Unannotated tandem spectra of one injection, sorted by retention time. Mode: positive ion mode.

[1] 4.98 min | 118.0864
m/z:90.054; rel:0.19
m/z:118.086; rel:1.00

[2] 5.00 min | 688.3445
m/z:211.143; rel:0.47
m/z:229.152; rel:0.38
m/z:326.198; rel:0.71
m/z:334.148; rel:0.21
m/z:335.153; rel:1.00
m/z:336.156; rel:0.22
m/z:363.152; rel:0.42
m/z:440.103; rel:0.21
m/z:460.207; rel:0.29
m/z:573.294; rel:0.36

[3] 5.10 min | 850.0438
m/z:131.060; rel:0.19
m/z:234.114; rel:0.28
m/z:294.126; rel:0.21
m/z:299.906; rel:0.16
m/z:431.967; rel:0.17
m/z:562.313; rel:0.18
m/z:807.994; rel:1.00
m/z:809.025; rel:0.30
m/z:815.309; rel:0.16
m/z:850.032; rel:0.33

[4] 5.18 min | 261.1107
m/z:164.929; rel:0.68
m/z:180.004; rel:0.45
m/z:189.918; rel:0.24
m/z:233.126; rel:0.53
m/z:239.022; rel:0.76
m/z:243.195; rel:1.00
m/z:244.110; rel:0.55
m/z:259.247; rel:0.59

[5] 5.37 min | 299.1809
m/z:211.030; rel:0.10
m/z:239.232; rel:0.13
m/z:240.239; rel:0.13
m/z:275.260; rel:0.12
m/z:279.220; rel:0.09
m/z:280.221; rel:0.11
m/z:280.245; rel:0.11
m/z:297.201; rel:0.10
m/z:297.237; rel:0.09
m/z:299.181; rel:1.00

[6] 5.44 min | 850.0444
m/z:246.915; rel:0.29
m/z:248.925; rel:0.17
m/z:319.937; rel:0.31
m/z:339.131; rel:0.18
m/z:408.700; rel:0.26
m/z:453.960; rel:0.17
m/z:616.147; rel:0.25
m/z:675.981; rel:0.31
m/z:731.131; rel:0.21
m/z:808.010; rel:1.00

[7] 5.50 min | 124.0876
m/z:123.080; rel:0.33
m/z:124.038; rel:0.58
m/z:124.070; rel:0.18
m/z:124.087; rel:1.00

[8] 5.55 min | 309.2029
m/z:231.137; rel:0.58
m/z:249.257; rel:1.00

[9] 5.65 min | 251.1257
m/z:137.060; rel:0.06
m/z:151.972; rel:0.09
m/z:209.926; rel:0.09
m/z:211.019; rel:0.06
m/z:233.162; rel:0.03
m/z:237.064; rel:0.10
m/z:251.124; rel:1.00

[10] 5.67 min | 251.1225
m/z:110.067; rel:0.13
m/z:165.053; rel:0.19
m/z:175.032; rel:0.13
m/z:190.991; rel:0.10
m/z:207.142; rel:0.10
m/z:211.011; rel:0.12
m/z:233.180; rel:0.10
m/z:234.178; rel:0.11
m/z:249.181; rel:0.18
m/z:251.123; rel:1.00

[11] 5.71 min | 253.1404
m/z:80.948; rel:0.08
m/z:95.069; rel:0.10
m/z:119.081; rel:0.08
m/z:123.041; rel:0.17
m/z:165.028; rel:0.07
m/z:165.057; rel:0.10
m/z:195.094; rel:0.07
m/z:229.043; rel:0.13
m/z:235.170; rel:0.10
m/z:253.139; rel:1.00

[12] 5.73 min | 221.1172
m/z:146.068; rel:0.04
m/z:151.097; rel:0.05
m/z:163.053; rel:0.04
m/z:164.153; rel:0.04
m/z:164.929; rel:0.05
m/z:165.036; rel:0.12
m/z:165.055; rel:0.10
m/z:166.061; rel:0.04
m/z:193.118; rel:0.07
m/z:221.120; rel:1.00

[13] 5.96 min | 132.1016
m/z:86.096; rel:0.34
m/z:132.102; rel:1.00

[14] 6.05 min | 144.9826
m/z:121.963; rel:0.46
m/z:144.983; rel:1.00

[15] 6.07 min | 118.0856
m/z:117.030; rel:0.11
m/z:117.949; rel:0.18
m/z:118.085; rel:1.00

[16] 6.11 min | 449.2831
m/z:262.063; rel:0.58
m/z:268.813; rel:0.70
m/z:306.129; rel:0.58
m/z:327.894; rel:0.71
m/z:337.167; rel:0.49
m/z:352.880; rel:1.00
m/z:374.145; rel:0.56
m/z:385.093; rel:0.68
m/z:414.213; rel:0.49
m/z:414.843; rel:0.55

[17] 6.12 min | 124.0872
m/z:123.120; rel:0.11
m/z:123.962; rel:0.11
m/z:124.089; rel:1.00

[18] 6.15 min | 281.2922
m/z:193.906; rel:0.07
m/z:281.292; rel:1.00

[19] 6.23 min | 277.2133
m/z:133.970; rel:0.06
m/z:185.040; rel:0.06
m/z:211.131; rel:0.05
m/z:218.918; rel:0.05
m/z:235.201; rel:0.05
m/z:243.052; rel:0.05
m/z:277.215; rel:1.00

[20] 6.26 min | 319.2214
m/z:258.046; rel:1.00
m/z:302.075; rel:0.89

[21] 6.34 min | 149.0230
m/z:147.984; rel:0.06
m/z:148.995; rel:0.14
m/z:149.023; rel:1.00
m/z:149.083; rel:0.03

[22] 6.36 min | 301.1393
m/z:95.087; rel:0.51
m/z:107.085; rel:0.27
m/z:153.132; rel:0.25
m/z:247.239; rel:0.35
m/z:265.253; rel:1.00
m/z:266.258; rel:0.43
m/z:283.261; rel:0.55
m/z:299.023; rel:0.25
m/z:299.147; rel:0.28
m/z:299.307; rel:0.27

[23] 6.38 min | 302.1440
m/z:129.086; rel:0.47
m/z:167.140; rel:0.64
m/z:181.156; rel:0.38
m/z:185.148; rel:0.62
m/z:195.174; rel:0.40
m/z:227.196; rel:0.40
m/z:247.239; rel:0.40
m/z:254.990; rel:0.50
m/z:265.255; rel:1.00
m/z:283.263; rel:0.93

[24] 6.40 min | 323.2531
m/z:179.002; rel:0.10
m/z:195.059; rel:0.11
m/z:198.064; rel:0.07
m/z:265.190; rel:0.07
m/z:300.092; rel:0.07
m/z:321.210; rel:0.05
m/z:321.318; rel:0.05
m/z:323.253; rel:1.00

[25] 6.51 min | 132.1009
m/z:121.971; rel:0.23
m/z:132.100; rel:1.00

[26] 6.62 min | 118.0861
m/z:118.010; rel:0.12
m/z:118.086; rel:1.00

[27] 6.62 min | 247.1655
m/z:125.093; rel:0.10
m/z:247.163; rel:1.00

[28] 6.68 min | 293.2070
m/z:107.091; rel:0.29
m/z:109.098; rel:0.39
m/z:166.867; rel:0.19
m/z:176.067; rel:0.27
m/z:233.019; rel:0.28
m/z:234.142; rel:0.28
m/z:263.251; rel:0.20
m/z:289.168; rel:0.22
m/z:291.224; rel:0.55
m/z:293.205; rel:1.00

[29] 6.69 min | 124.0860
m/z:123.055; rel:0.13
m/z:123.079; rel:0.12
m/z:123.966; rel:0.21
m/z:123.989; rel:0.15
m/z:124.042; rel:0.36
m/z:124.091; rel:1.00

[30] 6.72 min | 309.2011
m/z:249.189; rel:0.07
m/z:292.093; rel:0.08
m/z:307.116; rel:0.09
m/z:309.205; rel:1.00

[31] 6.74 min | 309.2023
m/z:175.104; rel:0.06
m/z:222.860; rel:0.17
m/z:249.176; rel:0.13
m/z:251.237; rel:0.23
m/z:291.163; rel:0.14
m/z:309.202; rel:1.00

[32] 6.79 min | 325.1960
m/z:164.893; rel:0.08
m/z:183.080; rel:0.09
m/z:285.280; rel:0.19
m/z:286.024; rel:0.04
m/z:303.164; rel:0.13
m/z:307.081; rel:0.10
m/z:325.193; rel:1.00

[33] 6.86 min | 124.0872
m/z:97.079; rel:0.23
m/z:124.084; rel:1.00

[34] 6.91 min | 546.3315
m/z:263.042; rel:0.37
m/z:319.106; rel:0.22
m/z:375.167; rel:0.52
m/z:376.176; rel:0.14
m/z:378.192; rel:0.12
m/z:393.180; rel:0.13
m/z:431.235; rel:0.60
m/z:432.228; rel:0.20
m/z:487.296; rel:1.00
m/z:488.311; rel:0.14

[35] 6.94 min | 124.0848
m/z:78.966; rel:0.04
m/z:124.086; rel:1.00

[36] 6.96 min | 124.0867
m/z:123.937; rel:0.13
m/z:124.042; rel:0.18
m/z:124.087; rel:1.00

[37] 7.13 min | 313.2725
m/z:96.086; rel:0.80
m/z:177.160; rel:0.72
m/z:181.045; rel:0.83
m/z:181.979; rel:0.60
m/z:200.163; rel:0.48
m/z:230.155; rel:1.00
m/z:269.951; rel:0.67
m/z:294.282; rel:0.45
m/z:306.072; rel:0.53
m/z:311.147; rel:0.81

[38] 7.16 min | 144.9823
m/z:103.955; rel:0.24
m/z:121.930; rel:0.12
m/z:121.965; rel:0.88
m/z:131.962; rel:0.22
m/z:144.980; rel:1.00

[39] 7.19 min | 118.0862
m/z:118.086; rel:1.00

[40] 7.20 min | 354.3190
m/z:142.949; rel:0.66
m/z:170.044; rel:0.54
m/z:227.950; rel:0.80
m/z:317.279; rel:0.39
m/z:330.163; rel:0.26
m/z:331.299; rel:1.00
m/z:331.322; rel:0.81
m/z:332.304; rel:0.44
m/z:333.305; rel:0.69
m/z:352.291; rel:0.46

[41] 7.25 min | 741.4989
m/z:80.937; rel:0.35
m/z:123.041; rel:0.19
m/z:149.014; rel:0.20
m/z:337.159; rel:0.11
m/z:370.926; rel:0.14
m/z:411.221; rel:1.00
m/z:412.222; rel:0.27
m/z:413.024; rel:0.11
m/z:413.222; rel:0.22
m/z:414.228; rel:0.17

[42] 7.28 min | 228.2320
m/z:109.101; rel:1.00
m/z:112.077; rel:0.39
m/z:171.137; rel:0.68
m/z:182.091; rel:0.61

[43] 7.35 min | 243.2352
m/z:89.063; rel:0.16
m/z:103.070; rel:0.07
m/z:173.136; rel:0.08
m/z:187.168; rel:0.06
m/z:243.232; rel:1.00

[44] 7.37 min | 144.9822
m/z:103.952; rel:0.10
m/z:117.955; rel:0.08
m/z:121.966; rel:1.00
m/z:123.968; rel:0.06
m/z:131.962; rel:0.19
m/z:144.980; rel:0.51

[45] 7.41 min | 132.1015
m/z:86.095; rel:0.16
m/z:121.962; rel:0.27
m/z:132.100; rel:1.00

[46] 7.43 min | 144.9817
m/z:103.953; rel:0.14
m/z:121.965; rel:1.00
m/z:123.966; rel:0.04
m/z:126.943; rel:0.04
m/z:131.948; rel:0.07
m/z:131.966; rel:0.06
m/z:144.980; rel:0.68

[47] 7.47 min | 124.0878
m/z:123.956; rel:0.22
m/z:124.090; rel:1.00
m/z:124.194; rel:0.07
m/z:124.268; rel:0.03

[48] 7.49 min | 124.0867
m/z:116.978; rel:0.10
m/z:124.083; rel:1.00

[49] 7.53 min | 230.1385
m/z:166.448; rel:0.05
m/z:189.107; rel:0.08
m/z:230.138; rel:1.00

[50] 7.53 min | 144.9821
m/z:121.966; rel:1.00
m/z:123.964; rel:0.07
m/z:131.960; rel:0.05
m/z:144.979; rel:0.73

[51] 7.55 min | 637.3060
m/z:109.103; rel:0.15
m/z:238.993; rel:0.15
m/z:293.053; rel:0.15
m/z:318.166; rel:0.18
m/z:337.019; rel:0.42
m/z:393.081; rel:0.29
m/z:525.168; rel:0.23
m/z:581.250; rel:0.77
m/z:582.242; rel:0.47
m/z:637.304; rel:1.00

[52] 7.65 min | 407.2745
m/z:126.053; rel:0.10
m/z:180.094; rel:0.07
m/z:192.142; rel:0.09
m/z:236.164; rel:0.08
m/z:250.181; rel:0.08
m/z:266.154; rel:0.12
m/z:303.201; rel:0.09
m/z:361.119; rel:0.09
m/z:405.180; rel:0.08
m/z:407.273; rel:1.00

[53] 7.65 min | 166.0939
m/z:120.067; rel:0.93
m/z:121.096; rel:1.00
m/z:125.071; rel:0.69

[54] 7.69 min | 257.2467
m/z:83.076; rel:0.09
m/z:117.057; rel:0.10
m/z:125.101; rel:0.06
m/z:150.126; rel:0.10
m/z:164.925; rel:0.13
m/z:183.066; rel:0.10
m/z:197.075; rel:0.15
m/z:217.062; rel:0.09
m/z:257.244; rel:1.00

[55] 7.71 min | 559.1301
m/z:243.053; rel:0.05
m/z:281.052; rel:0.07
m/z:299.090; rel:0.06
m/z:301.213; rel:0.09
m/z:303.703; rel:0.05
m/z:319.077; rel:0.06
m/z:332.119; rel:0.07
m/z:357.058; rel:0.08
m/z:372.100; rel:0.11
m/z:559.131; rel:1.00

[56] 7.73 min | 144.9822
m/z:96.883; rel:0.04
m/z:103.959; rel:0.16
m/z:121.845; rel:0.08
m/z:121.967; rel:1.00
m/z:131.964; rel:0.08
m/z:144.981; rel:0.77

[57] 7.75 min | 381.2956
m/z:82.946; rel:1.00
m/z:110.135; rel:0.26
m/z:137.128; rel:0.61
m/z:272.101; rel:0.46
m/z:379.259; rel:0.83

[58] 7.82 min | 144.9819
m/z:103.960; rel:0.09
m/z:121.935; rel:0.07
m/z:121.966; rel:1.00
m/z:123.973; rel:0.06
m/z:125.070; rel:0.04
m/z:131.963; rel:0.18
m/z:144.979; rel:0.80

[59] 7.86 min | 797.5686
m/z:80.930; rel:0.06
m/z:80.950; rel:0.05
m/z:82.942; rel:0.10
m/z:341.292; rel:0.05
m/z:381.293; rel:0.22
m/z:401.278; rel:0.07
m/z:439.256; rel:1.00
m/z:440.245; rel:0.18
m/z:441.193; rel:0.06
m/z:441.262; rel:0.20

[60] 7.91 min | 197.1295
m/z:80.938; rel:0.14
m/z:197.133; rel:1.00

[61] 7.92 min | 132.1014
m/z:86.079; rel:0.10
m/z:86.095; rel:0.22
m/z:121.937; rel:0.07
m/z:121.967; rel:0.36
m/z:132.104; rel:1.00

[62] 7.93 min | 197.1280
m/z:154.076; rel:0.08
m/z:169.124; rel:0.10
m/z:169.145; rel:0.10
m/z:180.103; rel:0.15
m/z:197.131; rel:1.00

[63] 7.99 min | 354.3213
m/z:141.093; rel:0.22
m/z:230.130; rel:0.10
m/z:308.288; rel:0.24
m/z:317.202; rel:0.18
m/z:319.097; rel:0.18
m/z:330.270; rel:0.10
m/z:331.236; rel:0.18
m/z:331.302; rel:1.00
m/z:332.272; rel:0.10
m/z:332.307; rel:0.71

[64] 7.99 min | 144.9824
m/z:89.992; rel:0.03
m/z:103.952; rel:0.01
m/z:104.963; rel:0.03
m/z:121.966; rel:1.00
m/z:122.971; rel:0.02
m/z:123.962; rel:0.03
m/z:123.992; rel:0.02
m/z:131.962; rel:0.09
m/z:144.980; rel:0.61

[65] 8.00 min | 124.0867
m/z:105.950; rel:0.05
m/z:124.087; rel:1.00

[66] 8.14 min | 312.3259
m/z:228.254; rel:1.00
m/z:230.141; rel:0.62
m/z:256.168; rel:0.67
m/z:265.206; rel:0.49
m/z:270.265; rel:0.51
m/z:271.284; rel:0.67
m/z:275.058; rel:0.74
m/z:295.193; rel:0.51
m/z:310.290; rel:0.57
m/z:310.316; rel:0.74

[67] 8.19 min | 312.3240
m/z:181.076; rel:0.06
m/z:197.083; rel:0.08
m/z:226.219; rel:0.11
m/z:237.112; rel:0.08
m/z:270.279; rel:0.19
m/z:310.131; rel:0.06
m/z:312.321; rel:1.00

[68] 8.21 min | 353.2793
m/z:97.104; rel:0.54
m/z:181.083; rel:0.63
m/z:191.066; rel:0.39
m/z:198.024; rel:0.56
m/z:219.903; rel:0.45
m/z:310.126; rel:0.48
m/z:331.289; rel:1.00
m/z:332.307; rel:0.49
m/z:351.135; rel:0.67
m/z:351.222; rel:0.58

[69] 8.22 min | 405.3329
m/z:113.129; rel:0.02
m/z:143.048; rel:0.03
m/z:183.062; rel:0.03
m/z:301.090; rel:0.03
m/z:363.038; rel:0.01
m/z:405.333; rel:1.00

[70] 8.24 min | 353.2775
m/z:141.021; rel:0.10
m/z:230.137; rel:0.13
m/z:307.155; rel:0.10
m/z:321.145; rel:0.11
m/z:329.318; rel:0.08
m/z:331.301; rel:0.15
m/z:331.870; rel:0.08
m/z:332.313; rel:0.10
m/z:351.252; rel:0.19
m/z:353.280; rel:1.00

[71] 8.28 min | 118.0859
m/z:98.951; rel:0.13
m/z:118.087; rel:1.00

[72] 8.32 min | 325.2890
m/z:97.048; rel:0.20
m/z:196.023; rel:0.07
m/z:285.240; rel:0.19
m/z:285.269; rel:0.28
m/z:310.738; rel:0.21
m/z:322.053; rel:0.09
m/z:325.289; rel:1.00

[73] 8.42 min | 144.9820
m/z:103.956; rel:0.14
m/z:121.925; rel:0.04
m/z:121.965; rel:1.00
m/z:122.096; rel:0.06
m/z:122.970; rel:0.05
m/z:131.964; rel:0.18
m/z:144.980; rel:0.92

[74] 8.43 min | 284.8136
m/z:116.076; rel:0.75
m/z:216.058; rel:0.32
m/z:220.940; rel:0.56
m/z:261.899; rel:0.93
m/z:267.259; rel:0.91
m/z:268.238; rel:0.26
m/z:283.161; rel:1.00

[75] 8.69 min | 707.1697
m/z:225.059; rel:0.07
m/z:300.069; rel:0.05
m/z:356.079; rel:0.05
m/z:357.083; rel:0.07
m/z:371.107; rel:0.09
m/z:372.104; rel:0.13
m/z:373.094; rel:0.19
m/z:374.097; rel:0.06
m/z:445.119; rel:0.07
m/z:707.167; rel:1.00

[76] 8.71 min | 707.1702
m/z:87.033; rel:0.09
m/z:117.091; rel:0.09
m/z:285.005; rel:0.09
m/z:287.007; rel:0.12
m/z:357.074; rel:0.12
m/z:358.059; rel:0.11
m/z:373.114; rel:0.15
m/z:446.119; rel:0.10
m/z:447.114; rel:0.17
m/z:707.171; rel:1.00

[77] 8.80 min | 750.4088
m/z:477.393; rel:0.08
m/z:693.340; rel:0.20
m/z:695.347; rel:0.11
m/z:709.274; rel:0.07
m/z:709.380; rel:1.00
m/z:710.261; rel:0.07
m/z:710.382; rel:0.65
m/z:711.377; rel:0.63
m/z:712.401; rel:0.15
m/z:713.389; rel:0.07

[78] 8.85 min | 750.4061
m/z:331.139; rel:0.11
m/z:693.349; rel:0.15
m/z:694.361; rel:0.08
m/z:695.347; rel:0.09
m/z:709.255; rel:0.07
m/z:709.383; rel:1.00
m/z:710.222; rel:0.08
m/z:710.378; rel:0.48
m/z:711.384; rel:0.43
m/z:712.380; rel:0.18

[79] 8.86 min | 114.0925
m/z:114.044; rel:0.16
m/z:114.090; rel:1.00

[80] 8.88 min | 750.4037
m/z:472.158; rel:0.05
m/z:693.349; rel:0.10
m/z:694.302; rel:0.05
m/z:694.368; rel:0.10
m/z:695.319; rel:0.06
m/z:695.352; rel:0.09
m/z:709.379; rel:1.00
m/z:710.381; rel:0.40
m/z:711.380; rel:0.46
m/z:712.377; rel:0.14

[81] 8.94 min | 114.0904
m/z:113.069; rel:0.12
m/z:114.031; rel:0.07
m/z:114.091; rel:1.00
m/z:114.561; rel:0.04

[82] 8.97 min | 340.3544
m/z:142.960; rel:0.02
m/z:170.804; rel:0.03
m/z:313.813; rel:0.07
m/z:322.319; rel:0.05
m/z:338.343; rel:0.09
m/z:340.352; rel:1.00

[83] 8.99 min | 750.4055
m/z:331.152; rel:0.08
m/z:693.306; rel:0.06
m/z:693.353; rel:0.16
m/z:694.357; rel:0.06
m/z:695.338; rel:0.09
m/z:709.378; rel:1.00
m/z:710.381; rel:0.45
m/z:711.373; rel:0.36
m/z:712.381; rel:0.14
m/z:713.382; rel:0.07

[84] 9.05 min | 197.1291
m/z:91.055; rel:0.14
m/z:197.129; rel:1.00

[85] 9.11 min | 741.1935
m/z:239.100; rel:0.39
m/z:240.093; rel:0.37
m/z:299.035; rel:0.62
m/z:299.061; rel:1.00
m/z:344.961; rel:0.33
m/z:416.045; rel:0.34
m/z:429.079; rel:0.28
m/z:429.106; rel:0.30
m/z:503.115; rel:0.51
m/z:685.426; rel:0.31

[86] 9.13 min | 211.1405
m/z:86.065; rel:0.09
m/z:151.097; rel:0.07
m/z:165.097; rel:0.09
m/z:183.144; rel:0.13
m/z:211.142; rel:1.00

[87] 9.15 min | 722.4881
m/z:383.138; rel:0.17
m/z:495.264; rel:0.50
m/z:551.330; rel:0.28
m/z:607.404; rel:0.26
m/z:608.402; rel:0.13
m/z:663.367; rel:0.15
m/z:663.460; rel:1.00
m/z:664.457; rel:0.55
m/z:665.464; rel:0.15
m/z:685.423; rel:0.18

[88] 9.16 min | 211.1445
m/z:86.097; rel:1.00
m/z:151.112; rel:0.50
m/z:183.118; rel:0.62

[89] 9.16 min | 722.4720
m/z:327.070; rel:0.29
m/z:383.123; rel:0.20
m/z:439.204; rel:0.64
m/z:495.258; rel:0.30
m/z:551.331; rel:0.61
m/z:552.325; rel:0.21
m/z:607.384; rel:0.49
m/z:663.388; rel:0.35
m/z:663.448; rel:1.00
m/z:664.449; rel:0.43

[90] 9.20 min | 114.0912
m/z:114.050; rel:0.19
m/z:114.091; rel:1.00

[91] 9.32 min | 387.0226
m/z:115.036; rel:0.40
m/z:190.904; rel:1.00
m/z:207.956; rel:0.56
m/z:228.102; rel:0.45
m/z:283.106; rel:0.50
m/z:313.144; rel:0.41
m/z:384.936; rel:0.42
m/z:385.142; rel:0.44
m/z:385.258; rel:0.51
m/z:385.283; rel:0.76

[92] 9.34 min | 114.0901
m/z:76.979; rel:0.10
m/z:114.091; rel:1.00

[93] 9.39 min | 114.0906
m/z:111.516; rel:0.11
m/z:114.091; rel:1.00

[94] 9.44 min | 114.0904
m/z:114.059; rel:0.10
m/z:114.091; rel:1.00
m/z:114.573; rel:0.05

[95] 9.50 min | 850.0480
m/z:175.132; rel:0.39
m/z:285.008; rel:0.28
m/z:299.056; rel:0.64
m/z:355.070; rel:0.36
m/z:356.071; rel:0.55
m/z:357.065; rel:0.32
m/z:371.102; rel:1.00
m/z:372.111; rel:0.30
m/z:445.110; rel:0.43
m/z:807.991; rel:0.96

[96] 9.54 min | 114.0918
m/z:113.110; rel:0.12
m/z:114.055; rel:0.46
m/z:114.091; rel:1.00

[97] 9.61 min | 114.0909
m/z:96.051; rel:0.10
m/z:114.091; rel:1.00

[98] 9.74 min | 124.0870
m/z:107.048; rel:0.03
m/z:124.088; rel:1.00

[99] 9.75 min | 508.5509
m/z:82.987; rel:0.08
m/z:99.115; rel:0.09
m/z:197.098; rel:0.07
m/z:256.259; rel:0.08
m/z:265.193; rel:0.11
m/z:282.274; rel:0.07
m/z:282.289; rel:0.07
m/z:309.142; rel:0.10
m/z:506.529; rel:0.12
m/z:508.546; rel:1.00

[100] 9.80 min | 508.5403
m/z:132.101; rel:0.04
m/z:145.016; rel:0.04
m/z:211.145; rel:0.04
m/z:256.266; rel:0.05
m/z:256.291; rel:0.04
m/z:272.270; rel:0.04
m/z:282.283; rel:0.11
m/z:284.292; rel:0.09
m/z:377.100; rel:0.04
m/z:508.543; rel:1.00

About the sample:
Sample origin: Staphylococcus epidermidis
Instrument: maXis
Setting: healthy human skin isolate
Material: bacterial culture supernatant extract
Medium: Tryptic Soy Broth
Extract: methanol
Title: Staphylococcus healthy skin isolates
